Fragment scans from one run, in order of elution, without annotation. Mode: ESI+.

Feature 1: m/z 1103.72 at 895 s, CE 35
Peak m/z: 665.37,666.33,1043.56,647.36,1083.53,1044.54,892.37,1084.70,893.42,485.48,486.43,607.43,667.34,339.23,746.47,632.32,648.44,859.75,891.64,1045.58,745.46,970.75,372.29,834.58,989.17,1085.71,874.69,340.29,619.25,608.52,861.64,537.39,835.49,598.43,894.47,488.22
I(rel): 100,38,37,22,20,20,16,14,11,10,9,9,8,8,6,6,6,6,5,5,4,3,3,3,3,3,3,3,3,3,3,3,2,2,2,2

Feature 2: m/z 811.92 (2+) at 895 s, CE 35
Peak m/z: 736.63,680.13,737.56,788.22,1164.62,666.02,1165.57,722.72,680.93,1065.51,1221.72,793.29,723.49,1222.69,727.65,667.13,789.12,994.54,794.12,1066.62,681.58,308.21,995.59,795.21,1166.67,738.49,728.52,657.62
I(rel): 100,53,26,19,15,15,11,10,7,7,6,6,6,6,5,5,5,4,4,3,3,3,2,2,2,2,2,2

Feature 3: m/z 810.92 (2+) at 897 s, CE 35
Peak m/z: 736.66,679.89,680.53,737.63,1164.64,666.13,722.56,787.92,1165.62,788.71,1221.61,1065.52,793.27,1222.55,994.44,728.18,793.94,1066.61,666.92,681.54,723.68,308.32,657.86,1223.58,1166.50,727.36,456.14,538.44,1358.68
I(rel): 100,46,42,24,22,20,17,17,12,12,10,9,9,8,5,5,5,5,5,4,4,3,3,3,3,2,2,2,2

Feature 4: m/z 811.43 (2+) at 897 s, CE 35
Peak m/z: 736.65,679.82,680.59,737.57,1164.54,788.21,665.93,1165.60,1065.54,1221.67,666.62,722.38,793.53,723.10,1066.62,1166.57,794.19,789.08,994.51,1222.63,671.52,727.59,728.40,681.53,995.47,308.26,792.80
I(rel): 100,33,29,18,15,14,14,11,10,8,8,8,7,6,5,5,5,4,4,4,4,3,3,3,3,3,2

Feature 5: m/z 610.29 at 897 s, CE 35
Peak m/z: 448.30,397.24,398.35,577.36,449.25,436.37,195.09,365.28,578.42,236.33,368.38,592.35,450.35,366.26,591.68,174.24,336.31,395.22,434.22,579.46,560.51,413.42,369.33,399.36,593.26,437.23,224.22,367.49
I(rel): 100,97,26,25,20,18,14,13,10,8,7,5,4,4,3,3,3,3,3,3,3,3,2,2,2,2,2,2

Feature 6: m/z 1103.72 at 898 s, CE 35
Peak m/z: 665.37,666.35,1043.49,1083.73,1084.62,647.29,1044.46,607.45,485.37,486.34,892.35,1045.46,339.27,648.40,859.46,632.50,667.55,1085.76,834.26,891.35,893.54,860.42,504.08,745.42,608.47,514.32,875.48,874.41,487.19,536.30,633.37,894.46,598.40,537.21,340.34,637.31
I(rel): 100,38,22,20,18,17,15,15,13,11,10,8,8,7,6,6,5,5,5,5,5,4,4,4,3,3,3,3,3,3,3,3,3,2,2,2

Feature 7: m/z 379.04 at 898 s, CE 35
Peak m/z: 310.00,312.04,311.13
I(rel): 100,28,16

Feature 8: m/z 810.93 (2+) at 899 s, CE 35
Peak m/z: 736.62,680.09,1164.55,666.12,737.43,788.18,722.70,680.97,1165.50,793.20,1065.56,1221.59,1222.60,738.03,1166.56,1066.63,681.92,728.14,723.61,667.07,994.49,794.22,1223.66,727.46,789.16,308.20,780.45,1067.62,995.53,671.06,1136.73
I(rel): 100,58,22,20,19,18,17,16,13,13,10,10,6,6,5,5,4,4,4,4,4,3,3,3,3,3,3,3,2,2,2

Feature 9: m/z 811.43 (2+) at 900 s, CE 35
Peak m/z: 736.66,680.14,737.60,788.17,1164.57,1165.57,666.68,722.43,723.17,681.08,665.86,1065.57,1221.57,793.75,789.13,1222.63,1066.58,994.47,1166.65,728.16,308.33,792.81,439.22,538.36,1223.60,995.48,738.69,1181.62,671.30,1067.68
I(rel): 100,67,24,22,20,12,11,11,10,10,9,9,8,8,7,6,5,5,5,5,3,3,3,2,2,2,2,2,2,2

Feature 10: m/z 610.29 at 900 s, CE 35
Peak m/z: 448.27,397.31,449.26,577.39,195.20,398.33,436.19,365.22,236.27,368.20,396.59,578.39,224.25,348.27,450.44,366.37,437.29,192.17,395.27,174.15,434.35,418.28,592.37,404.29
I(rel): 100,94,26,23,22,22,17,12,10,10,7,6,4,4,4,4,3,3,3,3,3,3,2,2

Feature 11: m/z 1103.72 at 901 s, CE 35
Peak m/z: 665.29,666.34,1043.46,1044.57,1083.64,647.34,485.29,1084.69,892.43,607.27,648.46,486.36,667.54,514.26,608.35,536.40,834.30,649.55,339.26,893.50,1045.60,391.34,504.29,632.36,860.41,745.39,487.49,874.55,835.45,1085.91,988.56,891.44,859.35,566.38,584.70
I(rel): 100,38,38,22,21,18,16,15,15,12,11,10,9,8,7,6,6,6,6,6,6,6,5,5,4,4,4,4,3,3,3,3,2,2,2

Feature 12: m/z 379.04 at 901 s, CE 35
Peak m/z: 309.96,312.02,311.09
I(rel): 100,25,16

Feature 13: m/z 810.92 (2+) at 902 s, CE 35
Peak m/z: 736.47,737.12,680.10,1164.61,788.16,666.11,722.55,1165.61,1221.60,680.94,793.25,1065.58,738.16,1222.66,994.50,1066.64,1166.59,728.21,667.04,681.56,723.58,308.32,794.20,671.75,1223.67,727.35,995.45,779.60,780.43,609.44,1136.61,538.41,1359.82,626.36,789.11,795.34
I(rel): 100,73,67,28,27,27,27,19,16,14,13,12,10,8,8,6,6,6,6,6,5,4,4,4,4,3,3,3,3,3,2,2,2,2,2,2

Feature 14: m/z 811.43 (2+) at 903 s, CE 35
Peak m/z: 737.12,736.40,679.86,680.56,1164.55,666.15,788.12,722.62,1165.61,793.59,1221.65,738.02,1065.52,1066.57,1222.70,727.69,994.56,728.50,789.11,1166.69,681.61,723.62,308.21,666.93,794.71,538.30,792.83,1223.69,456.31,1067.62,780.37,682.73,626.33,1359.92,611.52,658.16
I(rel): 100,91,65,45,32,26,23,19,18,14,13,11,10,9,7,7,7,7,7,6,5,5,4,4,4,4,3,3,3,3,3,3,2,2,2,2

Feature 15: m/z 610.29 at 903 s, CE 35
Peak m/z: 448.26,397.24,449.28,577.35,398.28,436.19,195.06,365.18,368.33,236.28,578.38,366.30,450.32,399.43,369.21,395.28,591.26,174.12,434.24,592.26,437.28,593.19,224.21,413.24,404.41
I(rel): 100,96,27,25,25,15,15,14,9,9,6,5,5,4,3,3,3,3,3,3,3,3,2,2,2

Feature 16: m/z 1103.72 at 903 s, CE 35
Peak m/z: 665.31,666.38,1043.46,647.27,1083.63,1044.46,1084.70,486.35,632.50,607.55,485.36,892.51,667.50,648.36,1045.67,745.64,893.48,1085.58,339.38,391.25,891.47,504.34,835.55,514.44,357.61,536.33,608.43,859.49,649.52,487.22,834.60,833.86,875.61,988.46,373.38,816.55
I(rel): 100,54,31,27,26,21,16,16,11,11,11,10,9,8,6,6,6,6,6,6,5,5,5,4,4,4,4,4,4,4,4,3,3,3,3,3

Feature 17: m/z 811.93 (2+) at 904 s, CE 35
Peak m/z: 737.16,736.40,680.67,679.82,788.10,1164.54,722.63,666.12,1165.54,1065.51,793.60,727.61,1221.57,1222.69,723.60,1066.58,667.04,1166.47,788.89,994.58,728.47,456.35,538.22,995.45,1067.61,794.59,682.61,792.89,308.33,555.35,780.05,1358.67,1223.63,671.28,756.16,668.15
I(rel): 100,89,68,40,30,27,24,24,17,14,11,11,11,9,8,7,7,6,6,6,5,5,4,4,4,4,4,3,3,3,3,3,3,2,2,2

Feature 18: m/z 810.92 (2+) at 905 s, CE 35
Peak m/z: 737.14,736.38,680.63,679.83,1164.61,788.11,666.32,722.59,1165.58,1065.57,1221.63,723.31,793.16,1222.70,727.80,1166.71,994.55,1066.62,681.58,793.89,995.70,738.14,789.14,1067.55,308.24,421.34,538.22,555.30,456.25,1136.60,611.74,1182.39,728.59,966.58,422.40,779.07
I(rel): 100,97,75,64,36,33,30,28,21,14,14,13,11,10,10,9,9,9,8,8,6,6,6,5,5,5,5,4,4,4,4,3,3,3,3,3

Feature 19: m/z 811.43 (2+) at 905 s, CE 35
Peak m/z: 736.63,679.77,680.41,737.55,666.10,1164.60,681.15,1165.63,722.51,787.91,793.63,788.68,1221.61,727.70,1065.59,1222.64,723.23,1166.58,792.74,308.25,994.59,1066.55,667.03,682.28,671.13,1223.70
I(rel): 100,29,25,19,15,14,12,11,9,9,9,9,8,7,7,6,5,4,4,4,4,3,3,3,3,2

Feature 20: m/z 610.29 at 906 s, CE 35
Peak m/z: 397.25,448.28,398.25,449.32,577.34,365.29,195.15,436.18,368.29,578.33,236.23,434.16,366.23,437.41,399.34,224.17,395.27,592.37,591.47,450.31,174.16,593.36
I(rel): 100,96,27,23,21,14,13,11,10,8,8,6,6,5,4,4,3,3,3,3,3,2

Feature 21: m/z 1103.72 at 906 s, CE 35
Peak m/z: 665.33,1043.46,666.47,1044.52,1083.69,647.47,892.41,486.34,485.27,607.43,1084.61,834.42,667.48,504.26,648.52,632.57,339.30,1045.64,608.54,536.18,745.52,893.53,891.43,988.55,859.71,649.44,970.47,873.69,637.34,372.49,391.35,392.31,874.67,487.40,746.75,537.31
I(rel): 100,32,32,24,20,18,14,12,11,10,9,8,6,6,6,5,5,4,4,4,4,4,4,4,4,3,3,3,3,3,3,2,2,2,2,2

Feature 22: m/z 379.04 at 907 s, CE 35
Peak m/z: 310.01,312.12,311.10
I(rel): 100,29,14

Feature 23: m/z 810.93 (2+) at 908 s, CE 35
Peak m/z: 736.69,680.57,679.95,666.11,722.61,1164.60,737.68,788.16,1165.57,1065.52,793.37,1221.60,1222.65,727.87,788.92,994.41,1066.70,1166.57,723.70,794.19,308.19,667.13,681.61
I(rel): 100,30,29,19,16,16,16,12,12,8,8,8,7,6,5,4,4,4,4,4,3,2,2

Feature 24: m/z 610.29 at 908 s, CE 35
Peak m/z: 397.32,448.25,449.20,577.33,398.37,195.17,436.19,368.25,365.26,578.41,236.19,396.40,437.28,366.28,450.24,399.36,434.28,592.43,174.20,224.25,395.20,413.17,348.39,336.24,369.29
I(rel): 100,99,28,27,26,17,15,14,10,8,8,6,5,5,5,4,3,3,3,3,3,3,2,2,2

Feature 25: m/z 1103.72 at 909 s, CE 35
Peak m/z: 665.35,666.40,1043.43,1083.66,1044.53,647.33,486.35,892.41,485.43,1084.65,607.22,648.52,667.51,1045.49,745.67,834.48,893.48,504.21,339.31,1085.57,988.47,608.44,598.49,860.46,632.40,1073.92,619.72,891.57,835.48,989.33,875.53,514.45
I(rel): 100,45,37,20,18,17,16,15,15,14,9,8,8,8,6,6,5,5,4,4,4,4,3,3,3,3,3,3,3,2,2,2

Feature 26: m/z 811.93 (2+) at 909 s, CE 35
Peak m/z: 737.09,736.38,679.84,680.63,788.13,1164.57,722.71,1165.62,666.02,1065.48,738.03,1221.56,728.09,789.12,793.84,793.08,1222.62,1066.58,994.57,666.84,794.94,456.31,723.62,439.18,995.71,1166.73,1223.64,308.33,681.52
I(rel): 100,94,53,44,30,26,22,20,19,12,11,10,10,9,9,9,8,7,7,7,5,5,5,4,4,4,3,3,3

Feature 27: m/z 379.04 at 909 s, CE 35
Peak m/z: 310.01,312.11,311.14
I(rel): 100,28,15

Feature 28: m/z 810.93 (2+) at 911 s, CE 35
Peak m/z: 736.67,680.07,1164.57,737.56,788.20,722.70,681.07,665.85,1165.60,1221.65,666.57,793.25,1066.50,994.47,727.77,794.18,1222.53,1065.48,789.21,723.75,1166.73,738.34,308.22,1067.60,456.22,995.64,538.44
I(rel): 100,61,19,18,16,15,12,12,10,9,9,8,6,6,5,5,5,5,5,4,4,4,4,3,3,3,2

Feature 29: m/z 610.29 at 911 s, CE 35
Peak m/z: 448.27,397.19,398.31,449.36,577.26,436.23,195.06,368.18,365.27,236.19,578.41,366.33,434.31,224.26,450.32,174.18,395.40,399.45,437.32,593.59,404.28,244.18,591.91,579.42,336.31,192.34,369.22,413.16
I(rel): 100,99,27,27,21,16,15,13,12,8,8,5,4,4,3,3,3,3,3,3,3,3,3,3,2,2,2,2

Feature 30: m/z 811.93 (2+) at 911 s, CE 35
Peak m/z: 736.35,680.08,737.11,722.65,788.19,1164.57,680.98,1165.62,666.59,738.06,793.14,665.89,1065.61,727.78,1066.62,1221.57,1166.51,994.53,789.12,1222.64,794.02,728.50,682.31,667.57,538.38,555.36,723.48,1223.60,439.17,509.44,995.53,691.71,1181.81,611.81,671.95,609.60
I(rel): 100,85,83,27,25,22,18,17,16,15,13,13,13,9,9,8,7,7,6,6,6,3,3,3,3,3,3,3,3,3,3,2,2,2,2,2

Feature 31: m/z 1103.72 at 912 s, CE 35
Peak m/z: 665.33,666.35,1043.50,1083.67,1044.43,647.37,1084.76,485.39,1045.55,486.37,607.34,339.32,632.31,891.56,648.38,667.33,608.60,746.50,536.28,834.37,893.33,835.39,892.44,859.75,514.28,633.46,988.61,989.60,504.23,1085.52,649.18,745.43,474.44,391.11,372.06,488.38
I(rel): 100,36,31,21,21,19,13,12,11,9,9,9,8,7,7,6,6,6,6,6,5,5,5,4,4,4,3,3,3,3,3,3,2,2,2,2

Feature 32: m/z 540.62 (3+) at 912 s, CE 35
Peak m/z: 736.61,737.61,509.63,680.12,498.15,491.25,525.62,491.87,582.84,454.11,626.31,524.34,526.24
I(rel): 100,13,8,7,7,6,6,4,3,3,3,2,2

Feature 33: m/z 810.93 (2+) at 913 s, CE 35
Peak m/z: 736.65,680.66,679.87,1164.60,737.58,722.70,787.90,788.59,1221.61,1165.62,665.86,727.85,793.63,1065.55,666.48,1066.57,1222.69,792.88,994.45,794.51,1166.67,723.51,667.17,1358.74,1223.65,456.26,308.28
I(rel): 100,49,41,22,21,15,15,14,12,10,10,9,8,8,7,6,6,6,5,4,4,4,4,3,3,3,3

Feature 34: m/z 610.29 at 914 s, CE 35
Peak m/z: 448.29,397.32,577.38,449.23,398.33,195.22,436.27,368.26,365.16,578.34,236.28,396.43,366.28,399.30,450.22,174.21,592.27,244.19,395.20,591.46,434.23,224.28,369.24,336.21,593.30,348.28,337.22,437.29
I(rel): 100,92,29,26,26,20,13,13,12,10,9,6,5,4,4,4,4,4,4,3,3,3,3,3,2,2,2,2

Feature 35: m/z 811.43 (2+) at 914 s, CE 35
Peak m/z: 736.69,680.09,737.61,1164.52,788.12,722.66,1165.58,1065.50,665.82,666.59,681.01,793.38,1221.62,1222.61,1066.67,727.77,994.53,308.30,1166.71,681.66,788.98,723.70,794.07,538.33,670.98,995.64,1223.69
I(rel): 100,52,28,19,18,16,13,12,12,11,9,6,6,5,5,5,4,4,4,4,4,3,3,3,3,3,2

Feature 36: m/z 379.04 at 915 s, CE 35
Peak m/z: 310.02,312.00,311.04
I(rel): 100,26,12

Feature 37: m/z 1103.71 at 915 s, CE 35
Peak m/z: 665.39,666.40,1043.40,1083.60,647.41,892.53,1044.46,607.46,1084.65,485.34,667.42,1045.62,486.18,339.33,664.79,835.16,648.41,504.45,536.26,891.48,893.61,632.45,1085.80,514.18,391.23,372.36,438.42,668.48,745.38,859.47,875.42,598.42,834.32,989.58,392.48,608.46
I(rel): 100,48,43,29,24,18,18,17,16,15,11,11,10,9,9,8,7,7,6,6,6,5,5,5,5,4,4,4,4,4,4,4,3,3,2,2

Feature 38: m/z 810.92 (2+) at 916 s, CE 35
Peak m/z: 736.65,680.15,1164.57,666.10,737.56,1165.57,787.94,1221.63,680.89,788.64,1065.47,722.44,723.12,727.82,1066.52,793.11,1222.77,681.56,994.43,667.12,1166.64,794.02,308.24,671.46,538.39,728.46,780.51,439.35,995.53,1223.81,456.28
I(rel): 100,65,23,17,17,13,11,11,10,9,8,7,7,7,7,6,6,6,5,5,4,4,4,3,3,3,3,2,2,2,2

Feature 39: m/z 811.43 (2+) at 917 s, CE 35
Peak m/z: 736.63,680.13,737.42,1164.60,722.71,666.20,788.22,681.12,1165.60,1221.57,1065.45,738.07,794.09,793.32,727.64,1222.63,994.47,723.62,1066.59,1166.56,667.06,1223.67,308.32,789.33,995.43,728.63,456.25,555.45,1358.62,509.56
I(rel): 100,65,24,24,23,19,19,13,12,11,11,10,7,6,6,6,5,5,5,5,4,3,3,3,3,3,3,2,2,2

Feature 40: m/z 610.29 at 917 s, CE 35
Peak m/z: 397.27,448.25,449.29,577.28,398.31,436.13,195.21,365.25,368.14,578.29,236.22,450.37,592.43,244.00,366.27,399.24,437.27,579.34,174.12,434.21,224.30,192.19,369.36,591.40,593.41,348.30,395.35,381.40
I(rel): 100,92,24,23,20,14,13,12,9,8,6,4,3,3,3,3,3,3,3,3,2,2,2,2,2,2,2,2

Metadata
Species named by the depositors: Solanum melongena
Instrument: LTQ-FT (Thermo Fisher Scientific)
Sample: cultivar: Senryounigou; tissue: flesh of fruit; organism: Solanum melongena
Title: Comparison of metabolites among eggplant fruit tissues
